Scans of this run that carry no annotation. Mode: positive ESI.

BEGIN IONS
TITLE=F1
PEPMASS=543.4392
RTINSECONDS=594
104.077 8
126.135 7
175.107 7
226.971 8
264.265 10
289.240 7
308.891 7
379.125 7
480.127 7
511.806 9
539.275 7
540.355 15
541.820 7
543.439 100
END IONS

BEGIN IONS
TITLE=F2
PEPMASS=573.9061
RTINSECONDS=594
177.157 56
342.194 100
437.164 49
449.811 53
528.922 47
540.357 57
541.566 69
563.426 59
565.400 65
565.884 62
569.993 48
570.268 48
571.933 52
573.899 69
END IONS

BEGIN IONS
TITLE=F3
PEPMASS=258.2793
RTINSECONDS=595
117.866 8
133.103 7
134.043 8
153.128 8
178.984 10
180.984 8
185.022 7
201.148 8
202.111 8
207.175 11
220.112 10
243.995 7
256.262 58
258.279 100
END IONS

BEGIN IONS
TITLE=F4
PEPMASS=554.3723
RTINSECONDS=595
133.081 8
226.947 10
231.939 7
254.146 9
279.191 11
297.321 7
310.270 7
377.213 8
400.810 8
419.177 8
497.361 7
551.896 9
552.393 8
554.368 100
END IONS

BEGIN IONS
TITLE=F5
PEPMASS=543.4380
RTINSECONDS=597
133.090 7
135.119 7
157.072 6
175.956 6
254.137 7
354.099 8
417.244 7
472.902 7
477.484 7
498.565 7
534.728 6
539.858 7
540.844 7
543.437 100
END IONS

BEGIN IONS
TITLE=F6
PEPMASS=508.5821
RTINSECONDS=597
158.968 10
211.033 7
226.956 8
235.133 7
239.930 10
256.304 8
263.205 7
270.975 8
288.915 7
336.803 10
417.741 8
477.867 10
505.558 7
508.578 100
END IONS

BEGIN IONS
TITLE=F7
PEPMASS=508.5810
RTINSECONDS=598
137.095 8
139.036 8
177.091 5
254.279 6
256.296 6
257.307 6
285.156 7
306.893 13
444.189 6
454.853 6
478.006 8
487.425 6
492.543 5
508.577 100
END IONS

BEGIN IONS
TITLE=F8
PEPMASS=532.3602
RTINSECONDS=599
200.128 5
211.114 5
226.953 8
232.130 12
261.059 5
280.887 6
318.809 5
455.320 5
521.360 6
521.863 5
525.299 5
530.369 9
530.403 7
532.357 100
END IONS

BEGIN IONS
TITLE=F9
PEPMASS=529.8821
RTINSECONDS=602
226.956 100
254.140 47
289.163 40
395.232 42
395.735 53
433.756 46
446.146 40
448.242 40
465.239 42
481.269 41
511.118 40
511.406 54
521.379 39
521.870 44
END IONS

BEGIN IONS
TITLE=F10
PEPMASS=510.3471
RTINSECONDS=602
254.288 2
258.275 2
306.896 3
492.323 1
492.548 1
499.359 5
507.863 2
508.368 2
508.580 32
510.345 100
END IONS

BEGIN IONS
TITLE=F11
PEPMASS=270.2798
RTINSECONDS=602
57.972 7
109.077 6
158.962 5
192.990 5
207.214 6
230.898 5
241.125 6
241.839 6
246.148 5
270.280 100
END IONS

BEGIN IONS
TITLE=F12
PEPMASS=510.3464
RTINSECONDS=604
177.112 2
188.103 2
226.949 2
283.193 2
305.152 2
306.887 2
308.887 2
373.212 3
499.354 3
508.363 2
508.479 2
508.580 34
508.656 2
510.345 100
END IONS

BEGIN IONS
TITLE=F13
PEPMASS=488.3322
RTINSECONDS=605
203.106 7
210.109 7
216.923 7
220.934 8
242.288 8
254.146 8
304.815 7
352.207 10
402.809 10
438.252 9
467.908 8
477.337 8
477.836 7
488.333 100
END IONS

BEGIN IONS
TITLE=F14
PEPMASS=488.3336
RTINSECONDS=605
188.097 6
218.915 5
221.132 6
226.941 5
242.279 6
244.866 6
362.686 5
380.285 5
437.249 5
477.342 8
477.835 5
478.363 6
486.504 14
488.331 100
END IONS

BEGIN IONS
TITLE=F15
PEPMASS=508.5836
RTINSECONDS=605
158.971 8
210.118 8
211.033 7
226.949 15
256.262 9
256.302 7
269.307 7
281.124 7
434.839 7
460.157 7
483.273 8
505.558 7
506.566 11
508.581 100
END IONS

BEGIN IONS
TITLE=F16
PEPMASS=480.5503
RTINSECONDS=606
139.038 6
140.066 7
226.246 5
242.285 5
282.310 5
314.241 6
342.161 6
342.861 6
343.200 7
418.811 5
478.280 5
478.540 5
480.548 100
END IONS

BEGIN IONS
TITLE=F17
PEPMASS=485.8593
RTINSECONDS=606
210.077 52
210.118 59
226.180 55
232.124 51
292.952 47
309.181 44
351.203 91
351.710 62
452.859 49
477.345 100
482.529 71
483.373 34
483.526 97
483.933 49
END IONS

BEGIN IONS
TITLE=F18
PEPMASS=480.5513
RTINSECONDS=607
144.070 3
226.948 3
254.275 4
342.146 3
342.802 3
349.244 4
351.202 3
351.703 3
446.293 4
464.515 3
475.312 4
477.340 5
478.526 4
480.551 100
END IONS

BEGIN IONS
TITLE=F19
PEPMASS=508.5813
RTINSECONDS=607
105.074 5
152.073 5
256.302 6
257.320 6
270.966 5
271.320 5
378.138 6
403.301 5
443.162 5
449.208 5
460.763 5
475.455 6
490.529 5
508.580 100
END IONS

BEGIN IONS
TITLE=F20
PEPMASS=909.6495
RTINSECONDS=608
226.951 19
227.950 8
282.150 8
288.919 8
430.930 9
498.904 8
515.881 8
522.605 12
532.380 9
625.719 8
702.872 10
765.602 8
770.857 10
909.647 100
END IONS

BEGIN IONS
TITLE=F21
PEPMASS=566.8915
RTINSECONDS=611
158.962 20
196.204 13
208.206 100
209.205 18
226.215 35
226.951 14
264.272 13
294.945 18
362.927 23
430.917 11
531.530 22
548.537 74
549.549 25
550.546 14
END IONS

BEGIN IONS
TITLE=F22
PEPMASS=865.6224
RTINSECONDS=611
250.889 5
359.208 7
410.798 6
448.221 6
593.801 5
624.798 6
660.880 7
662.779 5
719.064 6
735.013 5
803.590 14
862.482 5
863.527 6
865.622 100
END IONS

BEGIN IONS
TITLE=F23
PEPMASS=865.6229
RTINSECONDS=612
226.953 11
242.929 4
265.194 4
320.861 5
383.205 4
456.845 5
498.892 4
682.257 4
700.426 4
702.851 4
728.781 7
861.444 5
862.675 6
865.620 100
END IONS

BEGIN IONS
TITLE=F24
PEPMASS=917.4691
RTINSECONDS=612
226.949 100
289.139 65
306.057 59
408.392 78
467.538 68
537.913 72
566.107 70
711.802 62
733.993 71
751.436 65
830.424 67
859.442 61
889.623 61
914.453 64
END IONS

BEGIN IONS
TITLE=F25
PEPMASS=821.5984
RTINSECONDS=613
207.119 8
226.952 24
243.945 8
410.483 7
430.907 7
495.663 7
571.381 7
634.415 7
683.536 6
686.735 9
702.044 7
756.261 6
771.625 7
821.595 100
END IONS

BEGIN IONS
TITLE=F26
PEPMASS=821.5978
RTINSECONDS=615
226.954 19
242.920 4
331.227 4
348.281 7
430.914 5
431.169 4
494.551 6
618.302 4
681.140 4
683.547 4
748.672 4
808.461 4
818.511 10
821.594 100
END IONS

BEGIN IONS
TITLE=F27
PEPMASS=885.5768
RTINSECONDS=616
301.140 4
413.263 23
414.268 8
494.565 55
495.298 100
495.570 38
496.302 30
496.568 8
497.306 13
497.592 5
885.567 6
END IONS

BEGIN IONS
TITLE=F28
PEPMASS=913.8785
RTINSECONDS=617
226.951 9
473.073 5
522.597 100
523.598 40
524.604 15
583.262 4
909.656 4
END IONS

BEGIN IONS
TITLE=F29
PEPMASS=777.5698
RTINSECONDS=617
168.146 9
226.954 14
255.977 8
262.260 9
282.286 10
285.966 10
313.260 8
385.241 17
495.295 10
534.636 9
707.481 8
774.889 9
775.556 10
777.568 100
END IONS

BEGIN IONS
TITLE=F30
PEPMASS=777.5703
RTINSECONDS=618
158.963 7
200.953 7
226.960 8
302.180 7
305.177 8
335.118 8
339.211 9
355.085 7
369.162 7
456.838 9
492.337 8
495.309 10
510.830 8
777.569 100
END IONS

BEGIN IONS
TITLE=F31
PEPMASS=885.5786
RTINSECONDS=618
226.948 25
357.218 8
413.264 32
414.272 14
429.250 8
433.661 7
494.565 100
495.298 45
495.572 32
496.302 19
496.559 16
499.908 7
610.852 7
885.573 15
END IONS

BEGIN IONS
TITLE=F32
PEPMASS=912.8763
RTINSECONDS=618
151.113 6
226.955 10
229.138 6
257.892 6
362.921 11
439.082 6
482.534 6
522.597 100
523.602 37
524.606 13
634.887 7
693.774 6
859.495 6
909.659 6
END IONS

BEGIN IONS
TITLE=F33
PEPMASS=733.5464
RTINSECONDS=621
175.956 10
184.895 8
226.951 13
283.287 9
307.926 8
362.930 20
430.913 16
453.084 8
498.885 9
598.928 8
604.107 8
607.364 7
610.085 9
733.543 100
END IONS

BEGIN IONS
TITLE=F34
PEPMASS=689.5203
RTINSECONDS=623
156.138 7
226.945 6
361.232 7
400.802 7
409.121 6
420.890 7
424.828 7
466.561 7
488.871 6
534.250 6
660.782 7
686.450 18
687.711 6
689.514 100
END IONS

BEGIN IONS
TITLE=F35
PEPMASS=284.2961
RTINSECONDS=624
266.284 1
284.296 100
END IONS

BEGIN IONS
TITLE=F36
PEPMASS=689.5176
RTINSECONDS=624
158.958 6
161.126 7
242.919 6
281.214 6
352.804 6
420.899 5
447.181 7
523.587 7
589.520 6
686.445 6
686.561 6
686.646 7
686.980 6
689.514 100
END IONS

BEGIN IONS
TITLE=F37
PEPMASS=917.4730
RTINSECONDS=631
226.949 77
336.924 48
367.100 54
371.161 51
377.975 52
523.600 49
524.628 50
580.825 59
583.248 100
603.637 49
665.738 52
675.319 51
784.807 51
830.487 54
END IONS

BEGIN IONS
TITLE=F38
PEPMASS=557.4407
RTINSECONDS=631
140.962 11
146.095 10
162.952 12
226.941 9
278.141 10
301.181 10
306.897 9
420.793 9
468.321 9
553.862 12
554.368 22
554.556 14
554.884 12
557.441 100
END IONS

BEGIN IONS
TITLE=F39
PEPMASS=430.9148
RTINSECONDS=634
114.123 4
158.964 13
207.094 5
226.952 100
227.956 10
228.959 8
243.082 6
252.873 4
263.086 4
317.915 6
362.930 5
363.923 5
429.375 4
END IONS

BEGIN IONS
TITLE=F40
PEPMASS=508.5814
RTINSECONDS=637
147.117 2
159.071 2
184.886 2
226.948 2
230.052 2
282.317 2
310.239 2
362.144 2
371.169 2
439.829 2
441.312 2
476.297 2
498.698 2
508.581 100
END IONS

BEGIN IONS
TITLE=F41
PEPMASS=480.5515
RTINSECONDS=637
213.012 4
227.955 4
230.245 4
240.267 5
255.312 4
257.316 5
278.181 4
374.319 5
432.364 4
464.522 7
465.517 4
478.263 4
478.380 4
480.551 100
END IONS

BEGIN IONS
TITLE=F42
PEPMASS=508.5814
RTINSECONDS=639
184.891 3
226.951 4
254.284 2
270.318 3
306.895 3
308.894 3
393.279 2
453.782 2
469.804 2
474.327 2
492.552 2
506.252 2
506.544 2
508.580 100
END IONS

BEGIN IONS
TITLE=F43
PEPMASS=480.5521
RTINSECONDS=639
106.066 4
252.882 4
254.281 6
255.290 4
256.300 5
256.886 4
258.276 4
320.874 5
420.197 7
439.145 4
464.516 4
477.801 4
478.397 4
480.553 100
END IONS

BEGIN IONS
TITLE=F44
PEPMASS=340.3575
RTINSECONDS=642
99.060 5
160.096 5
167.138 4
215.188 4
269.179 4
285.300 5
303.300 4
321.101 4
321.322 4
337.358 4
338.344 13
340.357 100
END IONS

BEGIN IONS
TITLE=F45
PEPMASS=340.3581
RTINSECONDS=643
140.106 6
192.117 9
198.187 6
322.333 8
337.896 6
338.273 6
338.340 21
340.357 100
END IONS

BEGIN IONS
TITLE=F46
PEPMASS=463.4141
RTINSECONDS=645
158.965 100
226.953 41
303.157 36
331.260 38
379.850 38
393.216 48
398.837 35
460.345 43
460.456 38
461.421 35
463.411 46
END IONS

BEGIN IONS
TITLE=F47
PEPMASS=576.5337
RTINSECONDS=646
158.970 17
226.952 23
227.953 11
235.133 8
301.216 12
306.897 10
420.818 9
442.863 11
479.553 8
512.023 8
515.908 7
573.396 10
573.458 11
576.535 100
END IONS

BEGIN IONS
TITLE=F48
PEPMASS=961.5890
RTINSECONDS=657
158.962 6
226.951 13
362.931 7
430.914 5
494.573 6
566.899 6
659.354 8
660.370 5
706.339 6
762.800 3
801.534 5
828.830 3
959.231 4
961.588 100
END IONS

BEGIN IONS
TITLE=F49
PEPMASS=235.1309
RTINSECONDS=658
122.059 7
135.058 9
137.111 7
151.872 12
168.988 9
189.980 8
210.903 8
213.885 10
219.177 8
219.979 11
222.896 8
223.827 7
233.129 11
235.131 100
END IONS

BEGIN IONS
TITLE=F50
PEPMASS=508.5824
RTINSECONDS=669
208.204 2
226.949 4
254.286 3
256.264 3
258.277 2
306.894 2
337.238 2
450.427 2
471.791 2
490.463 3
492.555 3
506.532 2
506.570 3
508.581 100
END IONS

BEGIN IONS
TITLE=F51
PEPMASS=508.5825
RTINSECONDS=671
175.956 2
208.204 4
226.948 6
254.288 2
270.308 2
282.318 2
283.319 2
371.171 2
464.518 2
476.290 2
490.459 5
492.556 4
506.563 2
508.582 100
END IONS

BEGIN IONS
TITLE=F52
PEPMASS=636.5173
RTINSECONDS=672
158.965 13
226.952 46
294.936 13
362.926 60
363.929 7
430.916 46
498.901 16
500.908 5
566.884 6
633.447 6
633.495 10
634.426 9
634.470 6
636.517 100
END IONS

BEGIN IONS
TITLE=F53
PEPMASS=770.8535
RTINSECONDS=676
98.918 9
158.965 12
226.952 100
227.958 19
296.112 12
296.955 10
362.931 15
388.856 12
430.913 31
481.010 10
498.907 40
510.556 11
566.892 14
634.871 12
END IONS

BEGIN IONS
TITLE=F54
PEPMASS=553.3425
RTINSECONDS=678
441.213 21
492.545 6
497.280 100
498.283 37
499.286 5
515.287 5
550.631 10
551.628 7
END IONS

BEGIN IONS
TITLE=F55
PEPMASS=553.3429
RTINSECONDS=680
225.047 9
243.945 13
264.990 9
284.907 10
420.891 8
441.222 15
442.217 13
497.280 100
498.281 48
498.410 11
499.294 10
500.290 8
508.536 10
550.633 19
END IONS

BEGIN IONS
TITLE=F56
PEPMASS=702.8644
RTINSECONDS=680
90.989 7
144.933 8
158.967 16
200.959 7
211.071 7
226.952 100
282.323 7
294.941 8
362.927 20
364.930 7
430.917 39
431.918 8
498.901 8
566.902 11
END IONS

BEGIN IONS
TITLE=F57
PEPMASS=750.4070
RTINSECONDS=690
158.965 7
182.116 7
226.953 12
230.798 7
362.924 7
419.231 7
495.576 9
664.451 7
693.353 7
709.380 100
709.509 7
710.382 43
711.380 45
712.388 39
END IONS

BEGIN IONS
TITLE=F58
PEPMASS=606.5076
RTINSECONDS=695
132.992 8
328.209 8
336.931 16
355.073 15
362.930 8
508.542 11
510.569 8
530.519 10
599.712 8
603.411 16
603.544 9
604.409 16
604.549 8
606.504 100
END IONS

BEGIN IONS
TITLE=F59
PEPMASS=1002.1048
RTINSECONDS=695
226.953 43
362.929 15
430.910 23
432.919 14
494.564 100
495.569 36
496.569 12
500.549 10
634.867 12
635.895 9
782.873 10
864.774 13
869.613 12
987.771 10
END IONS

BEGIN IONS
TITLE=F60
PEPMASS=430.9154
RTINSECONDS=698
141.012 6
158.964 28
165.104 9
212.943 6
226.952 100
227.001 7
227.956 16
228.950 5
252.873 6
361.258 6
362.917 9
395.734 6
428.315 6
429.309 9
END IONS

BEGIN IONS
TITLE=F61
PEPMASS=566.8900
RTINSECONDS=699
158.964 55
208.206 14
209.204 10
226.949 51
228.150 10
228.238 8
294.944 33
331.342 11
362.927 100
363.927 22
430.914 35
498.925 13
520.918 9
564.337 18
END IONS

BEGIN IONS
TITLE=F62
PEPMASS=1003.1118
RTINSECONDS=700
106.955 8
158.963 15
177.170 11
226.950 34
362.923 13
398.665 10
430.918 18
494.564 100
495.570 59
496.571 19
498.891 9
539.256 8
702.865 16
770.846 11
END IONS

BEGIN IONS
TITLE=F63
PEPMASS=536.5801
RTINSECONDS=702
129.005 8
129.986 8
130.124 8
150.140 8
277.153 9
284.297 10
353.369 7
357.135 8
408.746 11
440.514 9
465.779 7
493.560 13
533.401 7
536.576 100
END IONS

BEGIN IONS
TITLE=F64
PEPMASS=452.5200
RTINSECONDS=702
175.948 8
187.032 5
242.288 8
261.033 8
366.334 10
382.967 8
452.521 100
END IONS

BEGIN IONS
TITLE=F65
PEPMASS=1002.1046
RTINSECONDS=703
158.965 10
226.951 24
227.961 9
362.924 12
429.097 8
494.564 100
495.571 52
496.564 14
498.895 10
500.936 9
509.535 8
702.859 10
728.788 12
770.840 9
END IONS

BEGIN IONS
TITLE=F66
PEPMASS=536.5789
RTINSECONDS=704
268.959 5
284.293 8
362.932 5
379.272 4
530.525 13
531.534 6
532.476 8
533.343 10
533.471 15
533.571 4
534.325 8
534.564 6
534.578 5
536.578 100
END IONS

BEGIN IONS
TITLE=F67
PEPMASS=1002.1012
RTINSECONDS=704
226.953 40
243.939 9
362.923 13
430.910 28
493.534 11
494.131 10
494.564 100
495.569 41
524.819 16
702.854 14
813.034 11
838.834 10
845.327 11
963.606 9
END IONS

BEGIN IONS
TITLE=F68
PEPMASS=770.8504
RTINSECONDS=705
147.113 18
158.962 30
226.951 100
294.934 20
301.212 13
360.937 14
362.925 40
417.013 32
430.910 35
473.075 15
474.076 18
498.902 40
566.889 33
634.872 21
END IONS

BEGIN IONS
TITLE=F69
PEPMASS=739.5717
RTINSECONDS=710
213.077 9
226.952 16
243.082 9
301.128 9
329.153 10
427.260 9
441.278 10
455.296 14
525.372 15
609.434 77
610.433 16
721.565 15
722.562 9
739.570 100
END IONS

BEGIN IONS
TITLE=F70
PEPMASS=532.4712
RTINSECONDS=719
158.964 8
190.897 4
208.882 4
226.952 19
284.298 4
300.905 3
362.923 4
463.788 4
471.255 4
498.925 6
529.256 4
530.380 5
530.526 50
532.469 100
END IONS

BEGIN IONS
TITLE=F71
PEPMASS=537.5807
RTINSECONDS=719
226.959 53
265.960 34
283.273 31
284.294 60
284.336 30
308.807 34
368.122 33
439.520 38
471.794 36
480.538 33
493.556 48
497.557 33
534.483 47
535.508 100
END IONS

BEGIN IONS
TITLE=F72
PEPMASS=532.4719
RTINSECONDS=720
144.079 2
158.962 3
226.952 18
228.951 2
270.327 2
306.914 2
362.925 3
529.551 2
530.526 37
530.596 2
532.470 100
END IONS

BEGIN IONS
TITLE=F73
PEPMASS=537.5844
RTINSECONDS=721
130.120 12
226.947 12
236.230 11
238.004 11
284.293 29
336.990 11
381.792 11
453.792 11
527.788 11
534.478 22
534.574 12
534.613 18
535.503 24
537.579 100
END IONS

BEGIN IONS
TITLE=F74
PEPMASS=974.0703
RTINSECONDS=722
226.953 19
294.942 16
352.899 9
362.923 19
430.914 25
431.909 12
438.528 11
466.535 14
494.565 100
495.565 38
497.584 11
498.900 18
702.862 17
838.834 15
END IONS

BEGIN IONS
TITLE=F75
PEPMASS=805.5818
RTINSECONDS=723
146.118 6
158.965 4
226.952 12
243.082 4
430.913 3
497.309 9
498.311 5
498.899 3
500.305 3
549.340 10
550.340 7
551.360 3
566.887 4
805.580 100
END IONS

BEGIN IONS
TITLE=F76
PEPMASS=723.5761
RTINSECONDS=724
100.067 8
226.953 23
249.139 8
420.881 9
495.563 10
685.432 100
686.438 29
687.439 9
719.828 8
720.830 8
721.562 22
721.657 8
721.829 8
723.569 47
END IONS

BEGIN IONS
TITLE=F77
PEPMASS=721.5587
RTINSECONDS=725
226.948 6
447.908 5
685.435 100
686.444 8
718.817 9
719.518 5
719.810 6
721.558 58
END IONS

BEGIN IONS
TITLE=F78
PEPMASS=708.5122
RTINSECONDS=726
226.950 10
383.137 18
439.202 23
495.266 100
496.272 43
551.328 65
552.337 25
607.391 18
608.399 16
663.453 83
664.456 51
665.459 14
705.467 13
708.510 97
END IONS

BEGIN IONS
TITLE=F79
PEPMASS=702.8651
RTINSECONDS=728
158.964 59
226.951 100
362.923 26
363.929 14
420.900 10
430.915 48
431.916 14
495.268 18
498.896 31
551.332 14
552.351 10
566.887 17
663.453 14
678.199 10
END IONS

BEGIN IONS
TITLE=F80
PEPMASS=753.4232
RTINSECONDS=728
226.951 11
498.903 8
685.436 100
686.438 61
687.436 17
688.442 6
704.436 6
709.378 22
710.382 9
711.380 17
712.389 9
749.507 8
751.512 7
753.433 13
END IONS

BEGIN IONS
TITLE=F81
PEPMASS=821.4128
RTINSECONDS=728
149.011 10
158.962 14
161.111 9
226.954 35
291.166 13
352.898 10
430.915 12
465.020 10
499.281 9
685.433 100
686.437 67
687.444 32
688.435 9
748.636 9
END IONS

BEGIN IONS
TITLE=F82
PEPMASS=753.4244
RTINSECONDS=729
158.959 4
226.953 17
430.929 6
641.030 4
685.434 100
686.436 51
687.439 8
709.374 12
710.387 9
711.376 13
712.382 5
751.522 5
753.426 7
END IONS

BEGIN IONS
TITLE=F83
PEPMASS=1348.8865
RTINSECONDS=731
226.954 11
430.908 14
498.909 6
632.496 6
685.439 100
686.438 46
687.441 9
688.448 9
762.843 6
803.500 6
1024.791 6
1208.365 6
1347.063 6
1348.876 19
END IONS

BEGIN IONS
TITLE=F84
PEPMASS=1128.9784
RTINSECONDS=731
226.949 17
243.948 9
430.912 10
430.958 8
466.532 100
467.535 26
468.536 14
627.750 7
650.873 7
702.856 9
906.836 9
1025.256 8
1098.844 9
1128.985 8
END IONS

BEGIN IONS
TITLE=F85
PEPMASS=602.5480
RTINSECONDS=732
124.089 10
226.951 60
227.955 9
273.148 10
294.938 11
295.943 9
362.928 25
363.920 19
430.915 16
496.061 10
502.502 15
599.393 12
600.558 9
602.549 100
END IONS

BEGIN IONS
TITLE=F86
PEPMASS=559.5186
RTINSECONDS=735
158.966 5
216.921 7
226.952 5
243.949 7
279.196 10
286.994 3
341.036 4
388.746 4
471.087 4
487.189 4
556.468 6
557.485 16
557.546 4
559.517 100
END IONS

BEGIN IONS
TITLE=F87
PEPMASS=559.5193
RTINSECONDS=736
132.987 4
285.819 4
306.277 4
348.285 4
352.893 6
362.930 4
485.551 4
507.269 5
516.503 4
535.263 4
556.410 4
557.372 5
557.553 5
559.517 100
END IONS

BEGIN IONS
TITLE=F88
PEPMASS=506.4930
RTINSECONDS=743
240.260 48
247.258 59
254.277 81
256.261 100
256.296 53
257.278 56
265.739 54
301.167 86
369.897 57
371.192 49
490.488 61
492.547 65
504.449 56
504.525 98
END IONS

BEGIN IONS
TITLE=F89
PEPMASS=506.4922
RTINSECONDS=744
201.111 77
226.246 96
257.294 83
258.291 100
264.268 79
271.316 89
285.302 77
295.109 75
324.373 77
356.358 83
431.926 81
449.942 87
502.310 98
502.743 77
END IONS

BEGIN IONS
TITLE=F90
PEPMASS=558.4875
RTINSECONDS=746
135.065 2
216.922 4
226.953 3
328.841 2
348.284 2
352.091 2
352.907 3
418.396 2
516.533 3
517.515 2
555.841 3
556.450 2
556.487 3
558.486 100
END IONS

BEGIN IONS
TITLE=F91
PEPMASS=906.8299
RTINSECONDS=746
226.951 100
227.959 17
294.934 38
298.913 14
362.927 35
411.056 13
430.913 22
498.906 14
520.252 16
559.507 15
634.875 25
661.284 15
702.863 28
770.858 23
END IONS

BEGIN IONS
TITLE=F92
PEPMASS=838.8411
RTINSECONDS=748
158.965 22
226.952 100
227.959 13
228.964 8
243.946 9
362.930 18
430.914 31
498.901 22
559.465 9
566.886 20
568.896 11
634.887 10
702.862 31
770.847 10
END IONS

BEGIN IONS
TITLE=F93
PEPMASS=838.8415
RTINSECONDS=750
63.062 9
158.965 18
226.952 100
311.011 7
362.925 30
430.914 39
498.900 18
566.893 27
567.888 8
634.873 11
702.865 36
770.841 11
772.883 8
838.836 11
END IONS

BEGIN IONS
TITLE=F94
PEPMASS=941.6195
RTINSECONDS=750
158.965 27
226.952 48
239.133 12
243.939 11
277.174 21
294.935 18
388.860 11
430.923 18
634.880 32
641.237 11
770.852 14
855.847 12
939.631 11
941.617 100
END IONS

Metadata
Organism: Cyanobacteria
Instrument: maXis
Preparation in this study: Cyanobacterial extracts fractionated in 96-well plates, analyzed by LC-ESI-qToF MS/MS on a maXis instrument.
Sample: method: LC-ESI-qToF MS/MS, maXis
Data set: Cyanobacteria
